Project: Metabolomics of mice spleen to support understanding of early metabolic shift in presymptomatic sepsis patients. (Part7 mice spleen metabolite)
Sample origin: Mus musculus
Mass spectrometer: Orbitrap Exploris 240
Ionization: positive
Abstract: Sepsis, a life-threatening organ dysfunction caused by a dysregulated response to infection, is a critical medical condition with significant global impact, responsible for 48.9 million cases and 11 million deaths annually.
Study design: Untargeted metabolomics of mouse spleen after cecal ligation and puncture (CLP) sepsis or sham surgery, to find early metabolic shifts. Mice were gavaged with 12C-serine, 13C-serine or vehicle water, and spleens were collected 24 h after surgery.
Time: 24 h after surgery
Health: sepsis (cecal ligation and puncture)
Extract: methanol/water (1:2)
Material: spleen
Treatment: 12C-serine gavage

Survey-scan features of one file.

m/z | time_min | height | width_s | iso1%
340.198 | 5.65 | 5.2e5 | 3 | -
236.092 | 5.65 | 4.8e5 | 3 | -
291.074 | 5.65 | 4.4e5 | 2 | -
850.748 | 5.65 | 4.3e5 | 3 | -
788.249 | 5.65 | 3.8e5 | 4 | -
796.430 | 5.65 | 3.7e5 | 3 | -
655.209 | 5.65 | 3.1e5 | 3 | -
796.030 | 5.65 | 2.8e5 | 3 | -
284.161 | 5.65 | 2.7e5 | 3 | -
302.196 | 5.66 | 1.9e6 | 3 | 17
331.234 | 5.66 | 1.6e6 | 3 | -
542.837 | 5.66 | 6.2e5 | 3 | 75
415.279 | 5.66 | 4.4e5 | 3 | -
850.498 | 5.66 | 3.6e5 | 3 | 94
286.176 | 5.67 | 1.5e6 | 3 | -
319.140 | 5.67 | 9.8e5 | 3 | -
89.060 | 5.67 | 8.7e5 | 4 | -
306.179 | 5.67 | 8.1e5 | 3 | -
324.192 | 5.67 | 8.0e5 | 3 | -
133.086 | 5.67 | 7.3e5 | 3 | -
345.212 | 5.67 | 5.4e5 | 5 | -
611.351 | 5.67 | 5.4e5 | 3 | -
303.131 | 5.67 | 5.3e5 | 3 | -
547.309 | 5.67 | 5.0e5 | 3 | -
217.105 | 5.67 | 4.7e5 | 3 | -
379.209 | 5.67 | 4.3e5 | 3 | -
398.142 | 5.67 | 4.1e5 | 3 | -
608.315 | 5.67 | 4.0e5 | 3 | 81
516.314 | 5.67 | 3.1e5 | 3 | -
301.116 | 5.67 | 2.8e5 | 9 | -
182.081 | 5.67 | 2.8e5 | 3 | -
359.240 | 5.68 | 2.1e6 | 3 | 15
401.287 | 5.68 | 1.5e6 | 3 | -
132.102 | 5.68 | 1.2e6 | 7 | -
173.128 | 5.68 | 1.0e6 | 3 | -
201.123 | 5.68 | 1.0e6 | 3 | -
536.804 | 5.68 | 9.0e5 | 4 | 68
382.245 | 5.68 | 5.3e5 | 5 | 20
189.123 | 5.68 | 4.9e5 | 3 | -
343.198 | 5.68 | 4.2e5 | 4 | -
319.059 | 5.68 | 3.7e5 | 3 | -
317.210 | 5.68 | 3.7e5 | 3 | -
449.790 | 5.68 | 3.7e5 | 3 | -
274.176 | 5.68 | 3.5e5 | 3 | -
177.112 | 5.68 | 3.1e5 | 3 | -
599.122 | 5.68 | 2.7e5 | 5 | -
479.500 | 5.68 | 2.6e5 | 3 | -
947.047 | 5.70 | 2.1e6 | 3 | -
948.050 | 5.70 | 2.0e6 | 4 | -
292.133 | 5.70 | 1.7e6 | 3 | -
496.628 | 5.70 | 1.2e6 | 3 | 69
631.868 | 5.70 | 1.0e6 | 3 | 89
768.823 | 5.70 | 8.6e5 | 3 | 15
346.137 | 5.70 | 7.7e5 | 3 | -
760.843 | 5.70 | 7.0e5 | 3 | -
401.240 | 5.70 | 6.5e5 | 3 | -
762.436 | 5.70 | 6.4e5 | 3 | -
761.043 | 5.70 | 6.3e5 | 4 | -
769.023 | 5.70 | 6.2e5 | 3 | -
769.224 | 5.70 | 6.2e5 | 3 | -
296.653 | 5.70 | 6.0e5 | 3 | -
357.213 | 5.70 | 5.2e5 | 5 | -
631.700 | 5.70 | 5.1e5 | 3 | 179
744.438 | 5.70 | 4.6e5 | 3 | 80
762.837 | 5.70 | 4.2e5 | 3 | -
269.653 | 5.70 | 4.2e5 | 3 | -
331.198 | 5.70 | 4.2e5 | 5 | -
663.896 | 5.70 | 4.1e5 | 3 | -
761.244 | 5.70 | 4.0e5 | 3 | -
769.424 | 5.70 | 4.0e5 | 3 | -
538.299 | 5.70 | 3.3e5 | 3 | 27
952.794 | 5.70 | 3.2e5 | 3 | 99
402.235 | 5.70 | 3.1e5 | 2 | -
84.272 | 5.70 | 3.0e5 | 3 | -
761.444 | 5.70 | 2.6e5 | 3 | -
345.250 | 5.71 | 7.1e5 | 3 | -
762.637 | 5.71 | 5.9e5 | 3 | -
418.907 | 5.71 | 3.9e5 | 3 | -
351.166 | 5.71 | 3.7e5 | 3 | -
495.741 | 5.71 | 3.3e5 | 3 | -
437.252 | 5.71 | 2.9e5 | 8 | -
233.150 | 5.72 | 2.2e6 | 3 | -
853.489 | 5.72 | 3.6e5 | 3 | -
478.808 | 5.72 | 3.3e5 | 3 | -
305.171 | 5.72 | 3.1e5 | 3 | -
428.287 | 5.72 | 2.9e5 | 3 | -
462.269 | 5.72 | 2.9e5 | 3 | -
640.117 | 5.72 | 2.8e5 | 3 | 94
305.134 | 5.72 | 2.8e5 | 3 | -
853.822 | 5.72 | 2.7e5 | 3 | -
225.121 | 5.73 | 2.1e6 | 3 | -
104.071 | 5.73 | 1.0e6 | 3 | -
778.049 | 5.73 | 9.1e5 | 3 | 48
318.202 | 5.73 | 6.8e5 | 3 | -
640.368 | 5.73 | 6.1e5 | 4 | -
406.274 | 5.73 | 6.0e5 | 3 | -
972.812 | 5.73 | 5.9e5 | 3 | -
972.560 | 5.73 | 5.2e5 | 3 | 59
515.283 | 5.73 | 4.3e5 | 3 | -
783.845 | 5.74 | 2.0e6 | 3 | -
960.550 | 5.74 | 1.9e6 | 3 | -
959.547 | 5.74 | 1.8e6 | 3 | -
767.840 | 5.74 | 1.8e6 | 3 | 41
778.450 | 5.74 | 1.7e6 | 3 | -
778.250 | 5.74 | 1.6e6 | 3 | -
783.644 | 5.74 | 1.6e6 | 3 | 12
768.642 | 5.74 | 1.5e6 | 3 | -
784.046 | 5.74 | 1.5e6 | 3 | -
229.118 | 5.74 | 1.4e6 | 3 | -
778.653 | 5.74 | 1.3e6 | 3 | -
268.127 | 5.74 | 1.2e6 | 3 | -
317.161 | 5.74 | 1.0e6 | 3 | -
784.246 | 5.74 | 9.0e5 | 3 | -
783.444 | 5.74 | 8.8e5 | 3 | 47
562.315 | 5.74 | 7.3e5 | 4 | 63
654.027 | 5.74 | 6.2e5 | 3 | 105
778.855 | 5.74 | 6.1e5 | 3 | -
630.350 | 5.74 | 5.4e5 | 3 | 134
228.134 | 5.74 | 5.2e5 | 3 | -
346.197 | 5.74 | 4.7e5 | 3 | -
771.044 | 5.74 | 4.4e5 | 3 | -
786.448 | 5.74 | 4.4e5 | 3 | -
212.092 | 5.74 | 3.6e5 | 3 | -
352.198 | 5.74 | 3.3e5 | 3 | -
450.010 | 5.74 | 3.3e5 | 3 | -
617.649 | 5.74 | 3.2e5 | 3 | 95
648.877 | 5.74 | 3.1e5 | 4 | -
899.514 | 5.74 | 3.0e5 | 2 | -
771.244 | 5.74 | 3.0e5 | 3 | -
963.302 | 5.74 | 2.9e5 | 3 | 78
450.261 | 5.74 | 2.8e5 | 3 | -
786.848 | 5.74 | 2.7e5 | 3 | -
423.740 | 5.74 | 2.6e5 | 3 | -
384.772 | 5.75 | 1.5e6 | 3 | 54
652.709 | 5.75 | 7.8e5 | 4 | 100
416.287 | 5.75 | 5.5e5 | 4 | -
308.158 | 5.75 | 5.3e5 | 3 | -
373.281 | 5.75 | 4.6e5 | 5 | -
485.235 | 5.75 | 3.4e5 | 3 | -
614.318 | 5.75 | 3.2e5 | 2 | 171
456.762 | 5.75 | 3.0e5 | 3 | 49
602.339 | 5.75 | 2.9e5 | 3 | -
910.487 | 5.75 | 2.7e5 | 3 | -
442.267 | 5.76 | 2.6e6 | 3 | 54
883.527 | 5.76 | 2.5e6 | 3 | 100
582.300 | 5.76 | 2.0e6 | 3 | 29
596.681 | 5.76 | 1.8e6 | 3 | 100
65.522 | 5.76 | 1.3e6 | 3 | -
666.551 | 5.76 | 1.2e6 | 3 | 88
606.991 | 5.76 | 1.2e6 | 3 | -
788.249 | 5.76 | 8.5e5 | 3 | -
804.255 | 5.76 | 7.1e5 | 3 | -
802.662 | 5.76 | 7.0e5 | 3 | -
804.056 | 5.76 | 7.0e5 | 3 | -
810.442 | 5.76 | 6.6e5 | 3 | -
810.643 | 5.76 | 6.2e5 | 3 | -
443.019 | 5.76 | 6.0e5 | 3 | -
810.843 | 5.76 | 5.9e5 | 3 | -
666.384 | 5.76 | 5.4e5 | 3 | 29
233.095 | 5.76 | 5.2e5 | 3 | -
802.462 | 5.76 | 5.2e5 | 3 | -
810.242 | 5.76 | 5.1e5 | 3 | -
788.850 | 5.76 | 5.0e5 | 3 | -
803.853 | 5.76 | 5.0e5 | 4 | 24
802.863 | 5.76 | 4.3e5 | 4 | -
788.048 | 5.76 | 4.3e5 | 3 | 54
804.456 | 5.76 | 4.2e5 | 3 | -
425.222 | 5.76 | 4.0e5 | 3 | 65
88.874 | 5.76 | 3.6e5 | 3 | -
88.852 | 5.76 | 3.6e5 | 2 | -
811.042 | 5.76 | 3.5e5 | 3 | -
456.293 | 5.76 | 3.3e5 | 3 | -
300.202 | 5.76 | 3.0e5 | 3 | -
804.656 | 5.76 | 2.9e5 | 4 | -
494.264 | 5.76 | 2.9e5 | 3 | -
162.076 | 5.77 | 1.1e6 | 3 | -
666.717 | 5.77 | 1.1e6 | 3 | -
788.450 | 5.77 | 1.0e6 | 3 | -
275.124 | 5.77 | 9.7e5 | 3 | -
788.651 | 5.77 | 8.8e5 | 3 | -
311.124 | 5.77 | 6.8e5 | 3 | -
667.052 | 5.77 | 6.2e5 | 3 | -
269.160 | 5.77 | 3.8e5 | 5 | -
469.793 | 5.77 | 3.6e5 | 3 | -
346.223 | 5.77 | 3.5e5 | 3 | -
359.228 | 5.77 | 3.0e5 | 3 | -
428.742 | 5.77 | 2.8e5 | 3 | -
297.106 | 5.77 | 2.8e5 | 3 | -
412.219 | 5.78 | 8.3e5 | 3 | -
283.126 | 5.78 | 7.2e5 | 3 | -
360.213 | 5.78 | 5.6e5 | 3 | -
401.287 | 5.78 | 4.2e5 | 3 | -
595.325 | 5.78 | 4.0e5 | 2 | -
458.256 | 5.78 | 2.8e5 | 3 | -
282.142 | 5.79 | 1.6e6 | 5 | 14
242.100 | 5.79 | 1.6e6 | 3 | -
393.225 | 5.79 | 6.5e5 | 3 | -
373.208 | 5.79 | 6.3e5 | 3 | -
290.171 | 5.79 | 4.8e5 | 3 | -
202.107 | 5.79 | 3.3e5 | 3 | -
375.260 | 5.79 | 2.9e5 | 3 | -
259.105 | 5.81 | 2.4e6 | 3 | 11
473.239 | 5.81 | 1.9e6 | 3 | -
404.229 | 5.81 | 1.3e6 | 3 | 23
333.156 | 5.81 | 1.0e6 | 3 | -
530.294 | 5.81 | 5.6e5 | 3 | -
643.341 | 5.81 | 5.0e5 | 3 | -
430.302 | 5.81 | 3.9e5 | 3 | -
352.187 | 5.81 | 3.7e5 | 3 | -
275.079 | 5.81 | 3.2e5 | 3 | -
337.048 | 5.81 | 2.8e5 | 3 | -
460.751 | 5.82 | 1.4e6 | 3 | 50
384.115 | 5.82 | 9.9e5 | 3 | -
464.275 | 5.82 | 7.6e5 | 3 | 33
927.044 | 5.82 | 6.9e5 | 3 | 81
379.197 | 5.82 | 6.1e5 | 3 | -
373.256 | 5.82 | 5.9e5 | 3 | -
810.789 | 5.82 | 5.5e5 | 3 | 74
331.198 | 5.82 | 4.7e5 | 3 | -
104.053 | 5.82 | 4.4e5 | 3 | -
316.187 | 5.82 | 3.6e5 | 7 | -
68.745 | 5.82 | 3.4e5 | 3 | -
388.219 | 5.82 | 3.4e5 | 3 | -
528.266 | 5.82 | 3.4e5 | 3 | -
420.234 | 5.82 | 3.2e5 | 3 | -
637.007 | 5.82 | 3.2e5 | 3 | -
136.076 | 5.83 | 1.9e6 | 3 | -
400.198 | 5.83 | 1.5e6 | 5 | 22
137.060 | 5.83 | 1.1e6 | 3 | -
218.079 | 5.83 | 1.0e6 | 3 | -
288.192 | 5.83 | 6.8e5 | 5 | 15
666.115 | 5.83 | 6.3e5 | 3 | -
464.025 | 5.83 | 6.0e5 | 3 | -
414.253 | 5.83 | 6.0e5 | 3 | 45
666.367 | 5.83 | 5.4e5 | 3 | -
665.864 | 5.83 | 4.0e5 | 3 | -
206.139 | 5.83 | 2.9e5 | 4 | -
782.854 | 5.84 | 2.2e6 | 3 | -
297.144 | 5.84 | 1.8e6 | 3 | -
782.052 | 5.84 | 1.7e6 | 3 | 59
404.193 | 5.84 | 1.5e6 | 3 | 25
143.118 | 5.84 | 1.5e6 | 3 | -
211.105 | 5.84 | 7.8e5 | 2 | -
705.392 | 5.84 | 6.4e5 | 3 | 169
793.035 | 5.84 | 4.7e5 | 3 | -
221.170 | 5.84 | 4.5e5 | 3 | -
696.715 | 5.84 | 4.5e5 | 3 | 114
171.113 | 5.84 | 4.5e5 | 3 | -
460.277 | 5.84 | 3.8e5 | 2 | -
652.045 | 5.84 | 3.7e5 | 3 | 137
327.724 | 5.84 | 3.5e5 | 2 | -
620.362 | 5.84 | 3.3e5 | 3 | -
785.456 | 5.84 | 2.8e5 | 3 | -
651.877 | 5.84 | 2.7e5 | 3 | 166
247.129 | 5.85 | 2.5e6 | 3 | 10
86.096 | 5.85 | 1.5e6 | 3 | -
431.219 | 5.85 | 1.2e6 | 3 | 45
468.275 | 5.85 | 1.1e6 | 4 | 52
245.089 | 5.85 | 1.1e6 | 3 | -
308.158 | 5.85 | 6.4e5 | 5 | -
384.716 | 5.85 | 6.0e5 | 5 | 37
398.228 | 5.85 | 3.8e5 | 3 | -
919.546 | 5.85 | 3.8e5 | 3 | -
413.238 | 5.85 | 3.1e5 | 4 | -
345.212 | 5.85 | 2.8e5 | 4 | -
545.953 | 5.85 | 2.6e5 | 3 | -
425.239 | 5.86 | 1.7e6 | 3 | -
802.662 | 5.86 | 9.5e5 | 3 | -
886.845 | 5.86 | 8.9e5 | 3 | 128
303.064 | 5.86 | 8.8e5 | 3 | -
802.462 | 5.86 | 8.6e5 | 3 | -
204.136 | 5.86 | 8.0e5 | 3 | -
104.071 | 5.86 | 7.7e5 | 3 | -
459.190 | 5.86 | 7.7e5 | 3 | -
802.862 | 5.86 | 6.9e5 | 3 | -
241.095 | 5.86 | 6.4e5 | 3 | -
320.164 | 5.86 | 6.3e5 | 3 | -
853.162 | 5.86 | 5.6e5 | 3 | 194
803.063 | 5.86 | 4.8e5 | 3 | -
300.155 | 5.86 | 4.5e5 | 3 | -
217.118 | 5.86 | 4.4e5 | 2 | -
802.261 | 5.86 | 4.4e5 | 4 | -
373.244 | 5.86 | 4.1e5 | 3 | -
526.964 | 5.86 | 3.6e5 | 3 | 79
665.636 | 5.86 | 3.1e5 | 3 | -
185.128 | 5.87 | 2.0e6 | 3 | 9
274.176 | 5.87 | 1.8e6 | 3 | 12
642.043 | 5.87 | 1.6e6 | 3 | 124
401.287 | 5.87 | 4.9e5 | 3 | -
372.208 | 5.87 | 3.7e5 | 3 | -
344.182 | 5.87 | 3.0e5 | 4 | -
296.158 | 5.87 | 3.0e5 | 3 | -
435.281 | 5.88 | 1.1e6 | 3 | -
585.851 | 5.88 | 8.0e5 | 2 | 56
290.171 | 5.88 | 7.3e5 | 3 | -
502.257 | 5.88 | 7.0e5 | 3 | 50
531.775 | 5.88 | 5.4e5 | 2 | 45
235.111 | 5.88 | 5.1e5 | 3 | -
457.263 | 5.88 | 5.0e5 | 3 | -
300.217 | 5.88 | 4.8e5 | 3 | -
312.153 | 5.88 | 4.4e5 | 3 | -
459.748 | 5.88 | 3.7e5 | 3 | -
357.747 | 5.88 | 3.6e5 | 5 | -
187.144 | 5.88 | 3.5e5 | 3 | -
399.271 | 5.88 | 3.2e5 | 4 | -
255.131 | 5.89 | 1.9e6 | 3 | 10
306.145 | 5.89 | 1.6e6 | 3 | 17
384.772 | 5.89 | 1.5e6 | 3 | 45
256.850 | 5.89 | 7.1e5 | 3 | -
215.139 | 5.89 | 6.1e5 | 3 | -
438.255 | 5.89 | 5.0e5 | 3 | 58
424.699 | 5.90 | 1.8e6 | 3 | 44
333.192 | 5.90 | 9.1e5 | 3 | 21
544.322 | 5.90 | 8.0e5 | 3 | 66
381.211 | 5.90 | 7.6e5 | 3 | -
547.809 | 5.90 | 6.5e5 | 3 | 50
300.192 | 5.90 | 4.8e5 | 5 | -
604.349 | 5.90 | 3.6e5 | 3 | 95
479.260 | 5.90 | 3.4e5 | 2 | -
415.255 | 5.90 | 3.2e5 | 3 | -
629.022 | 5.90 | 3.2e5 | 3 | 78
792.249 | 5.92 | 2.5e6 | 4 | -
792.048 | 5.92 | 2.4e6 | 4 | 14
660.376 | 5.92 | 2.2e6 | 3 | -
792.449 | 5.92 | 2.1e6 | 3 | -
660.208 | 5.92 | 1.9e6 | 3 | 78
281.099 | 5.92 | 1.7e6 | 3 | -
792.650 | 5.92 | 1.3e6 | 3 | -
734.743 | 5.92 | 1.3e6 | 3 | 99
594.026 | 5.92 | 1.2e6 | 3 | 106
320.124 | 5.92 | 1.1e6 | 3 | -
791.848 | 5.92 | 1.0e6 | 3 | 62
660.041 | 5.92 | 9.0e5 | 3 | -
660.710 | 5.92 | 8.3e5 | 3 | -
253.128 | 5.92 | 7.2e5 | 3 | -
318.202 | 5.92 | 6.4e5 | 3 | -
730.386 | 5.92 | 5.3e5 | 3 | 129
550.116 | 5.92 | 4.2e5 | 3 | -
393.212 | 5.92 | 4.0e5 | 3 | -
550.318 | 5.92 | 3.4e5 | 3 | -
340.184 | 5.92 | 3.0e5 | 2 | -
549.916 | 5.92 | 2.8e5 | 3 | -
269.160 | 5.92 | 2.8e5 | 4 | -
436.237 | 5.93 | 7.4e5 | 5 | 49
662.713 | 5.93 | 6.6e5 | 3 | -
662.545 | 5.93 | 6.5e5 | 3 | -
794.851 | 5.93 | 6.4e5 | 3 | -
393.266 | 5.93 | 4.4e5 | 3 | 45
330.179 | 5.93 | 4.0e5 | 3 | -
326.169 | 5.93 | 3.6e5 | 4 | -
527.354 | 5.93 | 3.5e5 | 3 | -
258.170 | 5.93 | 2.8e5 | 3 | -
662.377 | 5.93 | 2.7e5 | 3 | 125
439.224 | 5.94 | 1.5e6 | 3 | 45
276.181 | 5.94 | 1.1e6 | 3 | -
466.273 | 5.94 | 1.0e6 | 2 | 46
345.145 | 5.94 | 9.5e5 | 3 | -
304.187 | 5.94 | 7.2e5 | 5 | -
795.052 | 5.94 | 6.0e5 | 4 | -
795.253 | 5.94 | 5.4e5 | 3 | -
474.267 | 5.94 | 4.0e5 | 3 | 50
293.191 | 5.94 | 3.8e5 | 3 | -
85.065 | 5.94 | 3.2e5 | 3 | -
159.102 | 5.94 | 3.1e5 | 3 | -
313.122 | 5.95 | 1.4e6 | 4 | 15
261.090 | 5.95 | 1.1e6 | 3 | -
304.150 | 5.95 | 9.5e5 | 3 | -
380.229 | 5.95 | 5.4e5 | 3 | -
476.248 | 5.95 | 4.6e5 | 3 | -
213.160 | 5.95 | 4.4e5 | 8 | -
810.464 | 5.95 | 4.1e5 | 3 | 124
316.073 | 5.95 | 2.8e5 | 3 | -
253.152 | 5.96 | 1.8e6 | 3 | 11
442.748 | 5.96 | 1.6e6 | 3 | 46
461.334 | 5.96 | 1.5e6 | 3 | -
199.144 | 5.96 | 1.5e6 | 3 | -
310.174 | 5.96 | 1.4e6 | 3 | -
365.182 | 5.96 | 8.0e5 | 4 | 44
529.635 | 5.96 | 3.9e5 | 3 | -
623.036 | 5.96 | 3.0e5 | 3 | 141
526.863 | 5.96 | 2.7e5 | 3 | -
801.458 | 5.96 | 2.7e5 | 3 | -
462.288 | 5.97 | 1.6e6 | 3 | 59
361.198 | 5.97 | 1.6e6 | 3 | 16
357.213 | 5.97 | 3.1e5 | 3 | -
617.705 | 5.98 | 2.7e6 | 3 | 90
283.126 | 5.98 | 1.4e6 | 3 | -
325.139 | 5.98 | 6.6e5 | 3 | -
556.310 | 5.98 | 6.0e5 | 3 | -
463.781 | 5.98 | 5.7e5 | 3 | 53
197.128 | 5.98 | 5.4e5 | 3 | -
330.202 | 5.98 | 5.0e5 | 7 | -
369.213 | 5.98 | 4.8e5 | 3 | -
334.161 | 5.98 | 4.3e5 | 3 | -
435.270 | 5.98 | 4.0e5 | 2 | -
469.295 | 5.98 | 3.2e5 | 3 | -
246.145 | 5.98 | 3.2e5 | 3 | -
464.032 | 5.98 | 3.2e5 | 3 | -
433.302 | 5.98 | 2.8e5 | 5 | -
482.783 | 5.98 | 2.7e5 | 3 | -
